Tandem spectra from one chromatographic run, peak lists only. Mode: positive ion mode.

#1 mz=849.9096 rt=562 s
164.0069 34
177.1089 46
184.0726 490
185.0758 152
186.0763 60
192.0178 37
204.0872 40
226.9576 38
263.2337 41
281.1003 47
333.2807 34
378.8258 36
381.2982 39
385.1740 45
410.4759 49
431.3083 41
433.3359 41
459.4259 34
490.3812 51
496.5410 35
510.5598 999
510.6616 49
511.5652 437
512.5641 186
513.5660 38
514.3870 34
535.1113 34
539.5895 41
579.5517 35
672.6049 39
705.6700 38
781.6111 49
782.7322 47
785.5822 38
795.6070 39
847.6935 39

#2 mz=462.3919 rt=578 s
107.9710 59
108.0764 48
109.0996 67
117.0931 56
127.1224 67
135.0043 50
141.0146 48
154.0817 95
184.0783 70
195.1208 50
213.1651 94
216.1766 72
219.0943 55
239.1341 58
265.1756 64
274.2637 81
306.2724 49
308.2301 59
309.0822 76
311.2668 55
335.2870 75
353.2694 52
370.3507 68
374.1591 55
380.4526 49
405.1949 53
417.2877 59
420.0982 67
420.3419 709
420.4007 104
421.3448 197
421.4137 63
456.7330 67
460.3724 87
460.4825 55
462.3911 999

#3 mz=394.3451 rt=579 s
93.0704 99
134.0913 51
135.1175 58
141.1303 56
149.0254 49
150.1002 40
157.0214 50
162.0476 62
163.0410 65
169.0912 58
177.0984 71
184.0766 117
202.1015 93
208.1080 57
212.0811 63
241.1640 99
256.1387 56
256.2787 52
264.2700 78
269.0774 61
279.1973 66
292.1447 40
300.7692 62
303.3118 37
334.3377 56
337.1933 35
349.3091 87
394.3481 999

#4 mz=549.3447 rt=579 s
130.1615 69
149.0233 61
155.1390 53
157.0862 59
196.0688 50
202.2371 54
225.0840 53
226.2498 54
251.0393 53
254.2760 50
262.1770 52
268.2661 63
282.3226 58
285.1474 79
295.2788 62
307.1087 154
361.0757 54
362.8077 50
363.1704 999
364.1741 243
364.2479 57
365.1682 111
379.3794 50
381.2070 56
411.4731 50
416.1758 50
419.2320 684
420.2415 199
422.2399 54
441.2181 68
460.3383 53
475.2969 191
497.2760 237
502.4363 58
510.5609 53
549.3439 183

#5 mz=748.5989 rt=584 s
103.1216 41
125.0959 49
184.0722 999
184.1015 105
185.0720 115
205.1114 48
241.1274 50
246.1945 50
265.2475 41
270.3186 42
282.3086 50
292.2339 40
299.2620 41
311.1309 43
311.2588 40
312.0958 39
329.2406 45
357.2755 50
410.4733 185
411.4803 104
482.3823 53
502.2951 41
510.5634 54
536.5026 41
538.5842 46
550.5392 40
568.4146 41
604.5121 53
605.5735 44
647.6342 48
718.6045 40
739.4983 52
742.2794 41
745.8380 63
746.5584 80
746.8538 93

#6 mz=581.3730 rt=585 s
99.0765 96
106.0671 85
120.0826 79
133.1060 92
150.1373 86
172.1684 99
174.1487 75
179.1442 82
183.2083 93
184.2078 111
187.0950 85
205.0828 75
245.2347 85
254.2831 448
268.2985 75
270.3145 82
277.2110 143
282.3127 161
282.9537 92
283.3184 136
297.3393 96
323.2410 93
330.3306 93
410.4706 83
412.3655 117
444.3593 92
464.5540 96
492.5556 136
495.4311 80
510.5676 83
511.4421 91
523.4059 95
538.5715 82
541.4492 85
579.6536 140
581.3749 999

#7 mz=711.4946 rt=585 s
119.0840 161
141.0976 207
155.1790 187
159.1185 169
161.1282 161
175.1467 184
204.0792 172
227.2001 444
228.2009 219
261.2643 143
264.2657 999
266.9887 155
282.2841 199
282.9804 134
313.2696 210
331.1693 137
334.2693 146
362.3429 149
379.2370 166
395.3650 166
397.3675 143
410.4785 245
411.4765 187
442.2875 175
478.3738 155
506.4957 318
511.5617 158
518.4941 278
521.4432 161
536.5011 467
546.4468 178
616.0136 166
667.6410 178
708.5418 155
709.2829 149
709.5486 143

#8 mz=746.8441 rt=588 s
125.0001 53
143.0092 54
146.9800 45
165.1341 48
166.0894 46
169.0887 42
177.1144 46
184.0734 999
184.1038 104
185.0763 104
204.0788 48
205.1135 47
227.2394 52
229.1942 52
231.1091 45
241.1395 50
246.0349 61
247.2305 49
261.1289 42
294.1664 44
303.1493 45
309.2117 52
337.0985 55
349.2015 46
381.3839 43
410.4744 103
427.3735 49
510.5605 110
604.5563 44
605.5469 120
605.6760 66
628.8766 50
633.5761 80
635.6141 69
744.8309 99
746.8477 172

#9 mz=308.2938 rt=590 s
109.1016 107
112.0739 115
123.1114 117
124.0882 79
149.1348 73
159.1180 166
165.1084 94
166.0957 70
166.1290 87
175.1488 103
190.0944 124
196.0909 55
199.0861 68
201.1755 102
207.1340 83
229.1337 83
235.1637 98
253.1062 109
263.1110 43
269.1619 92
290.2076 81
291.0955 56
308.2953 999

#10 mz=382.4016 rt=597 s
88.0727 117
93.0816 115
102.0860 128
109.1054 169
111.1077 180
124.9951 128
129.1086 124
144.1400 110
158.1553 373
160.1573 112
165.1284 140
172.1641 133
186.1842 99
186.2195 119
189.1714 119
192.9990 133
206.1077 140
215.0900 101
215.2532 149
226.1132 99
270.2736 133
271.3179 122
284.2944 126
284.3414 119
296.2315 101
296.3239 103
297.2416 106
310.3116 110
315.2164 119
317.2045 106
328.3166 162
338.3428 200
342.2269 124
380.2946 236
380.3266 826
382.4035 999

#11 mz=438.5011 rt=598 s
109.1038 81
145.1034 58
164.0294 66
172.8019 76
195.0341 64
200.2007 51
211.0974 50
214.2455 42
215.2522 47
217.0331 45
217.1883 51
238.8998 49
240.2905 61
242.2824 63
243.2926 54
258.0790 46
261.1280 54
268.3076 75
273.2302 42
275.2283 52
288.2733 50
296.1530 48
298.3497 53
321.2055 70
325.3441 51
347.3307 42
348.3353 58
363.9282 48
364.1823 66
371.1646 45
406.3389 42
420.4474 60
435.3274 52
436.4830 398
436.8757 44
438.5023 999

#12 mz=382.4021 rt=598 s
110.0960 129
115.0519 114
119.0843 127
121.0992 104
126.0039 97
126.1245 110
130.9651 121
144.1379 207
156.0957 114
158.1538 119
167.0420 97
169.0933 104
175.1142 131
176.0625 110
182.1059 178
184.0720 112
185.1307 144
191.1836 114
214.2542 123
216.1292 150
222.2206 91
245.2272 99
247.2359 87
265.1133 91
266.2732 95
270.2855 127
281.2095 114
285.1432 87
317.2279 99
320.1696 110
324.3280 125
336.3241 87
365.2414 131
379.2970 93
380.3297 999
382.4023 645

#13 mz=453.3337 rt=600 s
95.0909 59
111.0809 72
115.0735 71
121.0995 59
161.0522 84
163.1451 66
165.0217 61
181.9696 86
182.1842 71
187.0352 999
187.0739 93
188.0363 179
189.0135 59
194.1557 68
196.0771 72
198.2195 70
205.0442 88
228.1360 59
256.2595 76
256.3010 84
322.3046 63
326.2636 58
328.1837 76
350.2867 66
369.3835 59
395.3869 61
396.3908 65
408.4625 105
409.4501 59
418.2220 63
421.3498 83
434.4954 78
435.4719 61
450.5055 78
451.4087 59
453.3281 92

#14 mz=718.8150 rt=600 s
113.1308 135
184.0721 327
205.0055 124
237.2167 217
247.2423 137
254.2461 135
257.2064 126
264.2651 725
264.3120 139
265.2713 245
266.1151 135
266.2480 126
272.2691 137
283.3343 168
285.2178 122
295.2582 161
331.2698 164
333.2698 126
339.2952 128
340.2908 166
354.3910 161
421.2705 126
438.5030 303
491.3561 133
510.5544 232
518.4918 617
521.4619 150
522.4547 119
536.5035 186
537.5021 126
538.5167 460
539.5147 183
556.5285 122
577.5436 124
698.5596 159
718.8146 999

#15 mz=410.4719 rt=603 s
101.0568 152
109.0685 109
135.1176 97
137.1306 166
140.0392 114
155.1441 119
158.1519 176
161.1330 104
166.1600 152
171.0666 100
176.0393 135
177.1646 112
196.2109 97
198.0892 109
240.2636 121
242.2396 150
242.2780 114
261.2189 100
268.3020 123
274.2532 140
282.3116 114
284.2420 135
284.2889 97
295.3234 114
298.3062 100
320.3344 152
338.1724 147
338.3399 138
339.3358 116
352.3474 123
354.2154 161
372.3006 112
380.4141 123
383.4091 128
408.3538 261
410.4730 999

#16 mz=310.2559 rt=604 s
95.0830 129
100.0743 119
112.0201 99
135.1156 92
148.0837 92
161.1283 67
168.0851 92
172.0815 152
173.0800 110
175.1047 76
175.1442 110
177.1571 142
181.1640 156
185.2075 161
196.0832 126
217.1339 87
223.0939 99
228.1247 71
237.1102 85
247.1405 101
251.1691 202
252.1340 110
253.1514 149
255.8373 85
256.2627 119
257.1138 99
268.1594 133
268.3026 69
273.2351 71
294.1126 108
296.2915 87
308.2919 282
310.2566 999

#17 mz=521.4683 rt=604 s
126.1051 189
158.9632 196
166.0912 185
176.1505 185
184.1324 209
184.2052 209
200.1625 196
254.2885 347
255.2844 306
268.3029 467
270.2990 223
282.3185 587
283.3139 312
286.3094 340
295.3206 192
322.3508 288
333.2237 244
336.3552 481
361.3486 220
372.3743 192
376.3395 203
376.3819 209
380.4265 199
382.3693 999
399.2084 189
401.0215 206
424.4140 965
425.4250 542
433.3506 216
450.4223 230
458.3713 233
461.3465 336
480.2672 209
492.5548 213
506.5640 477
519.4090 192

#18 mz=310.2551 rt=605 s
85.0274 71
86.9406 77
100.0203 56
111.0348 79
111.1144 115
112.0193 100
113.0355 30
117.0608 145
117.0952 85
118.0889 47
124.0860 107
128.0474 75
148.1147 58
149.0839 68
163.0765 85
172.0663 58
175.8941 53
184.9716 79
185.1312 100
187.1163 105
189.1146 77
195.0818 113
195.1763 107
201.1079 83
223.0190 68
253.1791 90
254.0053 122
254.1352 85
266.2869 88
268.1520 66
268.2171 47
269.2599 126
307.7172 70
308.2971 186
310.2559 999

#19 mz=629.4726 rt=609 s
108.0551 96
120.9874 91
127.0545 96
133.0636 112
133.0866 141
133.1072 84
147.1137 89
151.1460 76
165.1127 110
172.9635 83
174.1524 81
217.1438 86
261.2173 102
262.0951 94
267.0419 96
291.2751 102
293.2041 93
313.2704 78
317.2045 80
318.2050 80
319.2198 83
340.2902 114
352.9574 97
374.2686 80
415.2859 93
424.3069 80
469.3269 96
476.4201 86
486.3111 88
527.4161 97
544.7248 83
559.4366 81
585.4977 96
585.5362 94
627.4458 91
629.4705 999

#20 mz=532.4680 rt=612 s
66.0140 104
109.1014 112
115.0775 152
138.1258 100
151.0681 112
191.1012 124
203.1733 104
209.1094 108
210.2204 98
212.2344 98
233.1939 102
258.8172 90
265.1651 92
268.2620 96
284.2845 94
296.2932 116
314.0848 122
324.2945 94
332.3225 94
407.2771 110
410.3476 102
468.3033 102
484.4992 92
485.3922 98
485.4264 376
488.4450 146
491.4080 104
492.4156 100
496.4865 104
514.4197 96
529.4229 98
529.4835 104
529.6475 92
530.4101 96
530.5272 176
532.4669 999

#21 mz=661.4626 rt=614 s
91.0562 79
123.0407 77
126.0531 71
131.0699 77
133.0664 87
133.0971 75
148.9793 83
151.1122 80
152.0765 71
164.0117 73
179.0663 153
207.0605 118
209.1900 77
224.2463 73
225.0728 308
243.0812 75
273.1746 75
281.1564 73
284.2949 83
333.1459 78
438.5072 140
488.3049 73
510.5618 93
532.4756 134
549.3373 226
550.3386 105
588.0661 93
601.4327 164
603.4814 75
619.5534 74
645.8365 80
646.4933 80
658.4994 88
658.6260 105
659.5255 127
661.4658 999

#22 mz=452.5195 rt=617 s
111.0790 112
113.0950 156
124.0877 103
133.0622 125
139.1140 154
151.1518 143
176.1344 134
183.2135 132
184.9882 138
200.2381 147
228.2325 114
249.2288 112
251.2349 121
252.2663 114
263.2050 116
265.1500 125
266.3230 112
308.2096 116
337.2996 110
352.3998 114
369.8617 140
370.2556 127
372.3776 130
391.2372 108
391.2887 130
394.2232 114
395.3869 195
396.3455 151
396.4143 110
397.2482 158
397.4305 138
398.3821 110
408.4510 105
450.4134 182
450.5097 307
452.5172 999

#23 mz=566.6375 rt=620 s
118.0882 120
124.0934 155
150.0268 128
158.0266 114
158.9675 138
191.0828 210
234.9912 126
241.2205 122
254.2910 210
265.2760 118
266.3340 126
268.3040 244
269.3087 246
282.2866 151
282.3246 999
283.3235 289
284.3001 842
285.3017 281
286.3232 122
296.3373 191
297.3373 130
300.2989 136
310.3545 122
312.3011 126
357.3192 136
424.4244 134
438.4372 124
492.5703 181
510.5805 429
511.5721 155
520.5969 283
550.5544 132
563.6230 173
564.4185 163
564.6230 271
566.6355 195

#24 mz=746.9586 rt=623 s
104.1204 134
133.1058 120
137.1280 125
166.1236 127
176.0896 154
184.0992 451
185.1106 116
189.1953 140
219.2246 165
271.3402 122
279.2794 102
280.1870 113
299.2170 118
305.2511 145
308.3745 106
339.3390 156
365.3243 138
368.0117 109
396.4405 145
414.4804 127
467.3611 131
478.4103 109
504.7697 102
511.4419 154
538.6710 179
567.9493 156
588.7156 138
604.6230 170
604.6866 120
613.4290 109
633.6616 109
701.6110 134
709.3621 106
744.3245 122
744.9384 186
746.9572 999

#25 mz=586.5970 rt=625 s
105.0947 122
115.1326 98
132.1401 126
140.1808 106
150.1386 94
159.0135 116
161.1717 118
165.1560 132
188.1231 120
216.1243 102
238.1702 96
299.1982 100
303.3597 108
308.3804 96
310.3665 96
324.6702 134
383.0034 102
418.3705 102
418.4702 118
419.3639 188
450.4761 102
474.4430 999
475.4471 172
476.4439 108
476.7954 94
479.6518 100
493.6725 106
524.6396 126
524.7671 94
530.5219 695
537.5317 94
543.5914 92
545.5770 124
566.6495 116
584.6755 114
586.6018 178

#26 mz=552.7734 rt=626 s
133.1240 172
181.1041 146
189.0623 167
221.1810 154
258.3173 162
270.9160 138
281.3531 164
300.3719 133
303.2543 162
310.3307 222
311.3289 250
312.3787 177
430.4586 143
458.5294 151
464.6652 290
465.6621 441
466.6657 170
492.6958 308
493.7016 209
502.6501 143
510.7115 198
511.7200 206
520.7051 130
521.7337 177
534.7329 154
547.2565 154
550.5589 154
550.7881 428
552.7687 999

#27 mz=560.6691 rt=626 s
115.1189 100
125.1044 96
125.1199 140
149.0755 120
149.1702 100
151.1923 102
166.1459 105
183.0667 107
185.2114 111
211.1154 98
223.2110 94
237.2943 113
243.2852 144
250.2556 113
259.2063 96
266.3348 107
289.3612 157
293.2668 100
300.3669 118
344.3932 122
349.3102 140
426.5161 120
429.5104 94
433.4500 133
443.4825 111
492.7066 118
494.6016 113
517.4970 229
517.5298 94
521.6582 94
539.6854 181
541.6852 96
557.6559 150
558.6424 264
558.6885 153
560.6683 999

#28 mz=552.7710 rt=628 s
108.1149 333
109.1137 476
117.1281 394
121.1445 389
123.9837 287
124.1254 338
135.0470 318
151.1992 400
181.1038 287
191.0846 302
259.9937 323
265.3312 282
307.3211 307
310.3296 282
331.2422 333
375.2907 266
464.6534 999
465.6649 343
482.6804 389
492.6949 559
493.7050 446
506.7175 297
507.4965 287
507.7205 282
509.5094 282
510.7086 343
511.7181 559
520.7364 348
533.7384 307
549.7322 302
550.7865 374
552.7732 640

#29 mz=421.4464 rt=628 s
106.1006 40
120.1248 47
123.1527 28
135.0816 31
137.1668 32
145.0634 32
149.0654 26
162.1796 48
169.1266 44
179.1308 31
183.1388 29
184.1707 46
192.0973 55
195.1513 41
206.1529 32
211.1483 70
211.1987 34
212.1398 36
224.1619 76
240.2058 26
265.2677 34
307.2724 31
321.3416 27
322.2796 29
336.2761 38
357.3512 34
371.1734 31
385.4062 26
403.4312 70
404.4399 70
419.3032 34
419.3439 41
419.4660 33
419.5027 32
421.4454 999

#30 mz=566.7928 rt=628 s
120.1182 500
169.1727 507
175.1592 421
198.1987 435
202.8182 400
213.1650 385
242.1107 421
272.2455 457
316.3186 378
426.5233 450
467.3613 385
478.6702 492
479.7080 464
492.7002 714
509.6665 385
511.7148 392
512.7215 392
520.7352 785
524.7401 392
546.6879 378
550.6741 485
563.7668 685
564.7715 970
564.8440 385
566.7965 999

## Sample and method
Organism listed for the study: Pseudomonas aeruginosa group
Acquired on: maXis
Material: sputum culture in artificial CF medium
Setting: pH 6
Study: WinCF pH Experiments
Accession: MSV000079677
